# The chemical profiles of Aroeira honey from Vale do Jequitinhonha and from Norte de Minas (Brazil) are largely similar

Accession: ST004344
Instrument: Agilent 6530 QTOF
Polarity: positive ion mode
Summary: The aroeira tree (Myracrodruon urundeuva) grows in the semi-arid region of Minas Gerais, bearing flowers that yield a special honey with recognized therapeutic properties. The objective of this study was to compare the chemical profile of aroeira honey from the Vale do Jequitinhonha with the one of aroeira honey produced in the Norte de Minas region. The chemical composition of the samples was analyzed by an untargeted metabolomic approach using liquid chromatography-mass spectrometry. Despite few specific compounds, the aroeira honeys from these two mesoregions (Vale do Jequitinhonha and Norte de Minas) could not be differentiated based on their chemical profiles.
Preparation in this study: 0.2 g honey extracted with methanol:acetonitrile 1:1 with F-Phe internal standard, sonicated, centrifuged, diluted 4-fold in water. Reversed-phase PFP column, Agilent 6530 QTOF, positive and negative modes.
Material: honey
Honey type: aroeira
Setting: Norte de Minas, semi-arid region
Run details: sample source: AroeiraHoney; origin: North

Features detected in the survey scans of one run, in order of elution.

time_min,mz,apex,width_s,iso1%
9.20,127.008,2.7e3,2,-
9.20,469.170,2.6e3,7,-
9.20,247.095,2.6e3,3,-
9.20,445.265,2.1e3,3,44
9.20,221.081,1.8e3,5,-
9.20,111.083,1.7e3,5,-
9.20,143.002,1.6e3,6,-
9.20,321.033,1.5e3,4,-
9.20,136.115,1.4e3,8,-
9.20,239.113,1.3e3,3,-
9.20,259.120,1.3e3,4,-
9.20,323.025,1.1e3,4,-
9.21,195.156,4.5e3,5,14
9.21,263.072,3.5e3,5,-
9.21,325.073,3.5e3,4,-
9.21,209.086,3.3e3,4,-
9.21,190.112,2.3e3,3,-
9.21,109.102,2.1e3,5,-
9.21,127.040,1.7e3,35,-
9.21,387.168,1.7e3,5,-
9.21,265.072,1.7e3,4,-
9.21,467.190,1.5e3,4,-
9.21,309.092,1.5e3,4,-
9.21,119.087,1.3e3,8,-
9.21,181.104,1.3e3,3,-
9.21,243.023,1.3e3,5,-
9.21,279.046,1.3e3,5,-
9.21,261.041,1.2e3,7,-
9.21,325.124,1.2e3,7,-
9.21,341.268,1.1e3,30,-
9.22,229.097,4.0e3,4,-
9.22,441.802,1.5e3,33,-
9.22,211.085,1.2e3,6,-
9.23,308.132,2.0e3,6,-
9.23,399.130,1.5e3,5,-
9.24,214.154,2.9e3,4,-
9.24,146.093,2.2e3,4,-
9.24,371.167,1.5e3,7,-
9.24,311.143,1.4e3,10,-
9.24,304.191,1.3e3,9,-
9.26,147.058,1.9e3,5,-
9.26,150.112,1.7e3,23,-
9.26,183.033,1.6e3,5,-
9.26,258.145,1.2e3,7,-
9.26,345.150,3.0e3,10,22
9.26,411.166,1.6e3,7,-
9.26,336.109,1.4e3,5,-
9.26,276.159,1.1e3,4,-
9.27,285.124,4.3e3,5,-
9.27,127.075,3.3e3,4,-
9.27,128.952,1.8e3,51,-
9.27,170.061,1.3e3,10,-
9.27,273.099,1.2e3,4,-
9.28,469.130,1.2e3,4,-
9.28,121.098,1.1e3,13,-
9.29,319.172,3.0e3,6,-
9.29,267.111,1.2e3,7,-
9.29,287.107,1.2e3,4,-
9.30,215.081,3.5e3,6,-
9.30,325.124,1.8e3,3,-
9.30,257.099,1.4e3,6,-
9.30,353.303,1.4e3,12,-
9.31,289.164,2.7e3,6,-
9.31,271.086,1.5e3,4,-
9.31,118.067,1.4e3,3,-
9.31,113.061,1.3e3,6,-
9.31,169.077,2.2e3,6,-
9.31,116.976,2.0e3,33,-
9.31,335.097,1.3e3,3,-
9.31,124.038,1.1e3,12,-
9.32,265.141,4.3e3,4,-
9.32,275.141,2.6e3,7,-
9.32,207.139,1.2e3,6,-
9.33,234.149,1.6e3,39,-
9.34,132.081,2.1e3,5,-
9.34,279.157,1.8e3,14,-
9.34,337.091,1.2e3,7,-
9.34,141.037,1.2e3,18,-
9.35,315.154,2.3e3,9,-
9.35,261.131,2.2e3,13,-
9.35,153.137,1.3e3,6,-
9.36,483.145,2.4e3,6,-
9.36,216.127,1.8e3,5,-
9.36,439.159,1.8e3,4,-
9.36,387.162,1.8e3,8,-
9.36,382.140,1.5e3,2,-
9.36,174.991,1.1e3,12,-
9.37,389.179,2.8e3,8,-
9.37,483.150,2.1e3,5,39
9.37,311.114,1.4e3,3,-
9.37,109.029,1.4e3,10,-
9.37,171.092,1.3e3,3,-
9.37,426.180,1.2e3,6,-
9.37,403.158,3.4e3,5,-
9.37,286.203,3.0e3,4,-
9.37,150.111,2.1e3,7,-
9.37,267.065,1.9e3,6,-
9.37,369.152,1.4e3,6,-
9.37,317.001,1.2e3,7,-
9.37,284.114,1.2e3,5,-
9.38,194.974,2.8e3,4,-
9.38,305.155,1.7e3,10,-
9.38,379.105,1.6e3,4,-
9.38,130.064,1.6e3,10,-
9.38,204.011,1.4e3,3,-
9.38,111.045,1.3e3,28,-
9.38,397.090,1.3e3,7,-
9.38,147.983,1.2e3,5,-
9.38,450.236,1.2e3,3,-
9.38,709.250,1.1e3,13,-
9.39,218.997,3.7e3,4,-
9.39,265.004,3.0e3,4,-
9.39,191.002,2.5e3,4,-
9.39,304.192,2.4e3,6,-
9.39,399.126,2.1e3,29,-
9.39,249.027,2.0e3,4,-
9.39,365.107,2.0e3,13,-
9.39,251.016,1.9e3,6,-
9.39,139.076,1.7e3,16,-
9.39,149.095,1.4e3,6,-
9.39,549.210,1.3e3,6,-
9.39,399.051,1.2e3,4,-
9.40,263.126,3.9e3,6,27
9.40,107.050,2.9e3,4,-
9.40,375.162,1.9e3,5,-
9.40,371.170,1.4e3,4,-
9.40,153.028,1.2e3,6,-
9.40,123.044,1.2e3,5,-
9.40,116.069,1.2e3,5,-
9.41,343.137,4.4e3,5,18
9.41,226.123,3.6e3,4,-
9.41,373.183,2.4e3,5,-
9.41,371.228,2.2e3,5,-
9.41,282.098,1.4e3,14,-
9.41,156.081,1.3e3,16,-
9.42,205.124,1.9e3,3,-
9.42,208.113,1.8e3,4,-
9.42,100.933,1.7e3,10,-
9.42,244.044,1.3e3,5,-
9.42,388.256,1.3e3,4,-
9.42,308.135,1.2e3,5,-
9.42,279.160,2.6e3,8,-
9.42,257.167,1.9e3,2,-
9.43,121.030,4.2e3,7,-
9.43,329.172,3.6e3,8,21
9.43,105.034,1.9e3,12,-
9.43,167.034,1.7e3,15,-
9.43,223.133,1.4e3,12,-
9.43,168.080,1.4e3,2,-
9.43,216.126,1.4e3,8,-
9.43,273.181,1.4e3,10,-
9.43,363.114,1.4e3,17,-
9.43,316.152,1.2e3,4,-
9.44,161.060,2.9e3,12,-
9.44,179.069,1.6e3,5,-
9.44,245.080,1.5e3,8,-
9.44,221.077,1.3e3,6,-
9.44,207.032,1.3e3,22,-
9.44,255.269,1.2e3,8,-
9.45,186.149,1.6e3,5,-
9.46,215.126,4.2e3,23,-
9.46,176.071,2.3e3,4,-
9.46,617.205,1.4e3,6,-
9.46,283.174,1.1e3,6,-
9.47,240.943,3.3e3,274,-
9.47,199.095,1.3e3,4,-
9.47,158.097,1.2e3,19,-
9.48,441.155,3.0e3,8,29
9.48,269.129,2.4e3,4,-
9.48,265.024,1.6e3,23,-
9.48,313.177,1.3e3,12,-
9.48,471.149,1.2e3,9,-
9.48,341.268,1.1e3,13,-
9.48,455.151,2.7e3,2,27
9.48,367.177,1.7e3,8,39
9.48,245.133,1.3e3,8,-
9.48,114.065,1.2e3,8,-
9.48,141.958,1.1e3,24,-
9.49,331.132,2.0e3,16,-
9.49,347.121,1.7e3,8,-
9.49,353.302,1.5e3,15,-
9.49,434.239,1.2e3,4,-
9.49,216.980,1.2e3,13,-
9.49,209.115,1.2e3,4,-
9.49,261.046,1.2e3,5,-
9.49,385.187,1.1e3,7,-
9.49,158.154,1.1e3,7,-
9.50,943.991,2.2e3,19,-
9.50,407.189,2.2e3,5,-
9.50,267.118,1.2e3,4,-
9.51,347.083,1.8e3,5,-
9.51,394.302,1.2e3,18,-
9.51,204.139,1.2e3,4,-
9.52,469.168,2.0e3,6,36
9.52,250.145,1.3e3,5,-
9.53,305.157,1.9e3,22,-
9.53,297.131,1.1e3,8,-
9.53,352.109,2.2e3,5,-
9.53,311.112,1.9e3,5,-
9.53,455.132,1.3e3,3,-
9.54,337.092,1.8e3,6,-
9.54,349.182,1.5e3,10,-
9.54,217.041,1.2e3,3,-
9.55,128.070,1.6e3,5,-
9.55,473.195,1.5e3,6,-
9.55,341.269,1.3e3,3,-
9.56,347.128,2.7e3,7,-
9.56,152.070,1.6e3,4,-
9.56,307.080,1.5e3,8,-
9.58,321.096,2.9e3,9,-
9.58,371.167,2.3e3,5,-
9.58,109.066,2.0e3,5,-
9.58,116.050,1.7e3,6,-
9.58,279.121,1.6e3,5,-
9.58,403.156,1.6e3,12,-
9.58,273.123,1.2e3,6,-
9.58,162.056,1.2e3,5,-
9.59,389.179,4.6e3,5,25
9.59,195.088,2.5e3,4,-
9.59,281.101,2.0e3,6,-
9.59,234.147,1.7e3,10,-
9.59,133.928,1.6e3,36,-
9.59,924.014,1.4e3,25,-
9.59,138.065,1.2e3,3,-
9.59,116.932,1.1e3,20,-
9.60,170.997,1.4e3,13,-
9.60,458.200,1.4e3,12,-
9.60,114.065,1.2e3,8,-
9.60,116.072,1.2e3,3,-
9.60,133.065,1.2e3,18,-
9.60,307.076,1.1e3,4,-
9.61,260.095,2.4e3,3,-
9.61,123.081,2.4e3,8,-
9.61,201.124,1.3e3,15,-
9.61,325.271,1.2e3,56,-
9.61,284.110,1.2e3,19,-
9.62,319.173,2.8e3,5,18
9.62,303.141,1.8e3,5,-
9.62,347.123,1.7e3,3,-
9.62,304.191,1.6e3,6,-
9.62,279.158,1.5e3,11,-
9.62,175.919,1.1e3,5,-
9.62,147.063,1.1e3,8,-
9.63,179.068,1.4e3,7,-
9.63,335.102,1.3e3,15,-
9.63,355.173,1.2e3,5,-
9.63,118.066,1.2e3,5,-
9.63,209.077,1.2e3,9,-
9.64,345.152,4.3e3,4,-
9.64,261.127,2.2e3,11,-
9.64,244.943,1.9e3,15,-
9.64,173.108,1.9e3,4,-
9.64,369.149,1.2e3,12,-
9.64,214.181,1.1e3,7,-
9.64,289.163,4.5e3,8,18
9.64,409.183,3.0e3,4,30
9.65,427.193,1.2e3,4,-
9.65,153.137,1.2e3,6,-
9.66,549.217,1.7e3,2,-
9.66,217.107,1.6e3,15,-
9.66,313.176,1.4e3,6,-
9.67,188.071,3.3e3,7,-
9.67,334.223,3.1e3,4,-
9.67,170.060,1.6e3,5,-
9.67,267.116,1.3e3,6,-
9.67,111.085,1.1e3,11,-
9.68,109.102,3.6e3,6,-
9.68,149.060,2.1e3,12,-
9.68,171.091,1.2e3,4,-
9.69,234.150,1.8e3,33,-
9.69,166.960,1.3e3,6,-
9.69,134.893,1.2e3,8,-
9.69,155.107,4.2e3,4,-
9.69,181.076,3.1e3,4,-
9.69,347.127,1.5e3,9,-
9.70,113.060,1.7e3,8,-
9.70,122.072,1.4e3,5,-
9.70,267.112,1.3e3,6,-
9.71,217.103,2.0e3,5,-
9.71,295.115,1.6e3,6,-
9.72,241.944,2.8e3,276,-
9.72,367.131,1.6e3,9,-
9.72,289.127,1.3e3,20,-
9.73,333.154,2.0e3,7,-
9.73,195.066,1.7e3,4,-
9.74,135.043,1.4e3,5,-
9.74,263.123,1.3e3,11,-
9.75,548.203,2.9e3,7,-
9.75,489.197,2.1e3,23,-
9.75,382.148,1.9e3,17,-
9.75,209.117,1.6e3,9,-
9.75,303.144,1.6e3,5,-
9.75,284.110,1.2e3,13,-
9.75,308.120,1.2e3,4,-
9.75,307.145,1.2e3,10,-
9.75,363.199,1.2e3,4,-
9.75,345.152,2.9e3,4,-
9.75,601.216,1.2e3,4,-
9.75,363.110,1.2e3,7,-
9.75,367.134,1.1e3,5,-
9.75,271.088,1.1e3,4,-
9.75,116.071,1.1e3,7,-
9.77,242.155,4.5e3,6,25
9.77,513.158,2.9e3,5,-
9.77,733.252,2.8e3,4,39
9.77,303.141,1.7e3,4,-
9.77,265.144,1.5e3,4,-
9.77,116.930,1.1e3,4,-
9.78,253.106,1.9e3,5,-
9.78,279.160,1.5e3,7,-
9.78,251.090,1.4e3,7,-
9.78,587.196,1.4e3,4,-
9.78,313.173,1.3e3,6,-
9.79,123.082,1.5e3,19,-
9.79,407.181,1.2e3,4,-
9.80,415.254,2.0e3,3,-
9.80,311.138,1.4e3,7,-
9.80,267.117,1.1e3,5,-
9.80,244.941,2.2e3,12,-
9.80,123.117,1.3e3,27,-
9.80,284.114,1.2e3,11,-
9.81,243.113,4.7e3,4,-
9.81,367.078,3.8e3,4,-
9.81,311.113,2.8e3,8,25
9.81,293.102,1.7e3,6,-
9.81,207.031,1.2e3,8,-
9.82,261.132,2.7e3,6,-
9.82,439.159,2.0e3,4,-
9.82,195.093,2.0e3,4,-
9.82,201.124,1.7e3,7,-
9.82,306.208,1.2e3,4,-
9.82,334.159,1.2e3,4,-
9.83,229.097,2.5e3,4,-
9.83,267.158,1.6e3,3,-
9.83,142.948,1.3e3,6,-
9.84,469.170,2.8e3,5,27
9.84,109.075,1.7e3,15,-
9.84,153.093,1.3e3,3,-
9.84,116.931,1.2e3,5,-
9.85,221.116,2.3e3,5,-
9.85,150.113,2.1e3,35,-
9.85,237.111,1.4e3,5,-
9.85,128.071,3.0e3,3,-
9.85,457.199,2.6e3,3,-
9.85,181.123,2.2e3,4,-
9.85,493.198,1.7e3,4,-
9.85,163.114,1.4e3,8,-
9.86,355.173,2.1e3,5,-
9.86,227.119,1.7e3,6,-
9.86,305.158,1.7e3,6,-
9.87,451.216,1.9e3,4,-
9.87,141.003,1.1e3,19,-
9.88,450.251,1.7e3,4,-
9.88,223.133,1.2e3,10,-
9.89,315.155,2.1e3,6,-
9.89,279.161,1.2e3,4,-
9.89,261.045,1.1e3,7,-
9.90,109.072,1.5e3,5,-
9.90,273.184,1.4e3,20,-
9.90,167.034,1.3e3,24,-
9.90,313.178,1.1e3,15,-
9.91,131.086,1.8e3,7,-
9.91,323.087,3.5e3,5,-
9.91,150.111,1.4e3,2,-
9.91,128.107,1.1e3,14,-
9.91,349.181,1.1e3,3,-
9.92,499.144,2.6e3,5,-
9.92,339.052,1.4e3,4,-
9.93,249.111,4.6e3,5,19
9.93,105.070,2.8e3,6,-
9.93,116.976,2.0e3,23,-
9.93,311.106,1.7e3,6,-
9.93,304.140,1.4e3,5,-
9.93,233.138,1.2e3,9,-
9.93,369.085,1.2e3,6,-
9.93,325.067,1.2e3,7,-
9.93,124.991,1.1e3,6,-
9.93,191.108,1.1e3,4,-
9.94,269.103,4.4e3,5,-
9.94,141.055,4.2e3,5,-
9.94,209.118,2.5e3,8,-
9.94,142.123,2.4e3,6,-
9.94,149.097,2.3e3,4,-
9.94,318.155,1.6e3,5,-
9.94,210.115,1.1e3,4,-
9.95,304.177,4.4e3,5,-
9.95,135.044,2.5e3,6,-
9.95,347.122,2.5e3,17,-
9.95,251.091,1.6e3,5,-
9.95,158.154,1.5e3,9,-
9.95,216.980,1.2e3,28,-
9.96,337.090,4.6e3,5,22
9.96,130.066,3.0e3,18,-
9.96,349.099,2.6e3,47,-
9.96,351.142,1.7e3,6,-
9.96,267.118,1.4e3,5,-
9.97,335.100,1.8e3,20,-
9.97,360.107,1.6e3,3,37
9.98,324.124,2.7e3,4,-
9.98,158.060,2.5e3,4,-
